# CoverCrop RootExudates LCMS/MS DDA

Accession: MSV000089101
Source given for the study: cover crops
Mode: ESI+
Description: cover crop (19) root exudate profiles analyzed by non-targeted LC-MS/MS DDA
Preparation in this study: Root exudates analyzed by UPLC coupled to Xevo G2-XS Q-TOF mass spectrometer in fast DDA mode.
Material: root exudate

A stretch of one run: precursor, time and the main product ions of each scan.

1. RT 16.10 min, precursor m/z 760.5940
210.110 / 100%
516.865 / 79%
395.234 / 70%
727.555 / 62%
714.450 / 55%
669.463 / 47%
334.244 / 45%
504.380 / 45%
210.974 / 43%
274.148 / 43%
325.287 / 43%
400.250 / 43%
471.930 / 43%
733.352 / 43%

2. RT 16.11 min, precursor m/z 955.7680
955.763 / 100%
368.291 / 5%
709.575 / 4%

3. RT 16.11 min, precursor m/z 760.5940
760.601 / 100%
641.945 / 14%
545.954 / 13%
654.920 / 13%
714.345 / 12%
675.066 / 11%
350.858 / 10%
503.312 / 9%
581.531 / 8%
715.520 / 8%
419.231 / 7%
693.063 / 7%
752.099 / 7%
416.199 / 7%

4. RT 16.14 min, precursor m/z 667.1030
470.288 / 100%
447.275 / 45%
613.914 / 41%
236.131 / 37%
607.261 / 25%
665.233 / 25%

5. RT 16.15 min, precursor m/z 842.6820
842.689 / 100%
596.090 / 10%
292.197 / 7%
702.600 / 6%
505.466 / 4%
409.262 / 3%
758.386 / 3%
382.206 / 3%
586.424 / 3%
564.570 / 3%
838.278 / 3%
438.106 / 3%
567.456 / 3%
687.105 / 2%

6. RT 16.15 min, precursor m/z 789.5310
789.537 / 100%
702.164 / 9%
677.183 / 9%
749.609 / 7%
71.087 / 6%
206.141 / 6%
233.194 / 6%
503.297 / 5%
637.385 / 5%
98.095 / 4%
234.180 / 4%
654.982 / 4%
756.999 / 4%

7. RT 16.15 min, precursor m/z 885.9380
885.931 / 100%
807.532 / 20%
772.178 / 19%
632.101 / 16%
801.675 / 16%
419.305 / 15%
437.237 / 15%
717.280 / 14%
361.217 / 12%
865.277 / 12%
825.686 / 11%
830.098 / 11%
351.099 / 11%
715.546 / 11%

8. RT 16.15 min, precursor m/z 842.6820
842.686 / 100%
87.993 / 4%
538.165 / 4%
314.208 / 4%
821.916 / 4%
638.191 / 3%
831.078 / 3%
821.303 / 3%
827.172 / 2%
807.584 / 2%
100.113 / 2%
117.093 / 2%
318.953 / 2%
390.133 / 2%

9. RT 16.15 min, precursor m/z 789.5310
789.520 / 100%
728.469 / 6%
784.514 / 6%
265.160 / 5%
655.148 / 5%
762.566 / 5%
476.856 / 5%
347.304 / 5%
141.164 / 4%
569.919 / 4%
654.755 / 4%
749.598 / 4%
307.188 / 4%
323.183 / 4%

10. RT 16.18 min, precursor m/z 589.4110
589.411 / 100%
85.097 / 28%
281.051 / 20%
301.141 / 17%
506.109 / 17%
229.081 / 16%
225.011 / 15%
386.160 / 15%

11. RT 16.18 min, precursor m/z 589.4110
589.408 / 100%
422.980 / 14%
462.285 / 12%
191.931 / 12%
543.387 / 11%
318.161 / 9%
285.271 / 8%
368.918 / 8%
508.958 / 8%
508.929 / 7%

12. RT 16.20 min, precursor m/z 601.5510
319.217 / 100%
545.451 / 100%
221.132 / 81%
250.280 / 67%

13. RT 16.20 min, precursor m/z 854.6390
854.640 / 100%
769.612 / 6%
433.288 / 6%
832.537 / 5%
286.152 / 4%
598.847 / 4%
837.698 / 4%
166.101 / 4%
564.045 / 4%
638.971 / 4%
175.034 / 4%
217.080 / 4%
800.147 / 4%
430.300 / 3%

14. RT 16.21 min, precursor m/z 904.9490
904.940 / 100%
429.089 / 49%
355.073 / 34%
864.139 / 32%
774.971 / 27%
157.098 / 23%
796.582 / 21%
782.069 / 20%
281.066 / 19%
243.152 / 16%
429.109 / 16%
813.096 / 16%
221.087 / 15%
281.052 / 14%

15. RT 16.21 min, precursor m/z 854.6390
854.644 / 100%
341.071 / 7%
429.870 / 6%
158.961 / 6%
313.227 / 6%
255.991 / 6%
571.446 / 6%
566.909 / 5%
812.982 / 5%
388.866 / 5%
501.401 / 5%
814.930 / 5%
549.284 / 4%
599.503 / 4%

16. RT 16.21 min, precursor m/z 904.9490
355.070 / 100%
904.958 / 96%
281.065 / 67%
429.093 / 67%
854.632 / 49%
651.154 / 42%
355.086 / 32%
371.101 / 32%
705.524 / 32%
276.925 / 30%
302.071 / 29%
810.512 / 27%
281.046 / 25%
482.145 / 25%

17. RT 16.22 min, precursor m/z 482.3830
441.294 / 100%
112.116 / 13%
441.249 / 10%
442.312 / 9%
228.987 / 8%
273.138 / 8%
177.115 / 7%
281.254 / 7%
393.233 / 7%
87.044 / 6%
278.191 / 6%
89.059 / 6%
283.171 / 6%
370.055 / 5%

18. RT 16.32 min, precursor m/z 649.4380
608.097 / 100%
562.373 / 51%
591.463 / 51%
371.042 / 49%
383.070 / 47%
420.091 / 45%
631.619 / 43%

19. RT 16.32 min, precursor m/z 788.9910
776.254 / 100%
437.054 / 97%
566.961 / 94%
727.630 / 90%
707.232 / 87%
449.951 / 84%
715.474 / 81%
729.405 / 77%
515.722 / 64%
654.671 / 64%
691.123 / 64%
769.503 / 64%
273.152 / 61%
370.299 / 61%

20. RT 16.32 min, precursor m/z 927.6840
927.690 / 100%
905.947 / 22%
892.721 / 8%
843.166 / 7%
843.013 / 7%
870.881 / 7%
805.520 / 6%
865.960 / 6%
889.816 / 6%
906.250 / 5%
330.997 / 5%

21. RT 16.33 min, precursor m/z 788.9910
488.790 / 100%
353.087 / 62%
407.309 / 62%
373.255 / 60%
636.317 / 57%
758.017 / 55%
367.024 / 51%
554.360 / 51%
71.087 / 43%
240.152 / 43%
600.497 / 43%
704.628 / 43%
327.264 / 40%
393.291 / 40%

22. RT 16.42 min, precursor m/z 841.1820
287.131 / 100%
613.902 / 53%
539.421 / 49%
673.908 / 47%
289.243 / 44%
523.476 / 44%
161.009 / 39%
710.014 / 39%
326.963 / 37%
147.004 / 35%
391.083 / 35%
383.253 / 33%
167.066 / 32%

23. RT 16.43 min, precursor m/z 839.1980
839.191 / 100%
581.164 / 12%
261.171 / 9%
691.859 / 9%
360.057 / 7%
370.385 / 7%
551.494 / 6%
794.062 / 6%
222.101 / 6%
670.981 / 6%
745.484 / 6%
691.991 / 5%
374.113 / 5%
659.364 / 5%

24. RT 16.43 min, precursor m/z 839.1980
839.200 / 100%
307.120 / 5%
742.900 / 4%
219.797 / 3%
270.012 / 3%
373.119 / 3%
440.904 / 3%
671.430 / 3%
512.329 / 3%
590.828 / 3%
636.961 / 3%
551.339 / 3%
740.497 / 3%
351.899 / 3%

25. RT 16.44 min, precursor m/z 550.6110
341.138 / 100%
439.210 / 81%
299.026 / 75%
437.939 / 69%
108.857 / 66%
335.209 / 66%
196.983 / 63%
324.235 / 56%
509.382 / 56%

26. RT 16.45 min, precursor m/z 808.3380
302.016 / 100%
745.005 / 81%
763.061 / 59%
782.032 / 57%
808.349 / 54%
729.660 / 49%
733.511 / 49%
781.536 / 49%

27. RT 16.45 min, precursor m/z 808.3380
772.495 / 100%
173.062 / 58%
795.023 / 53%
790.726 / 42%
723.953 / 36%
773.596 / 36%
794.002 / 35%
667.890 / 32%
176.033 / 31%
474.293 / 27%
134.095 / 26%
789.528 / 26%
681.461 / 25%
559.894 / 23%

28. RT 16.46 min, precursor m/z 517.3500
305.142 / 100%
170.965 / 78%
325.949 / 64%
381.092 / 64%
329.968 / 60%
381.169 / 60%
365.083 / 53%
119.045 / 51%
449.051 / 51%
227.959 / 47%
229.085 / 47%
245.082 / 47%
167.113 / 42%
89.061 / 40%

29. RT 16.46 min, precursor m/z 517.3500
273.139 / 100%
311.232 / 92%
229.084 / 80%

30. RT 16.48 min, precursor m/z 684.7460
226.954 / 100%
673.786 / 65%
460.300 / 54%
413.139 / 52%
553.304 / 44%
575.989 / 41%
259.913 / 40%
259.900 / 37%
647.461 / 37%
89.059 / 35%
430.092 / 33%
674.184 / 33%
120.053 / 32%
387.191 / 32%
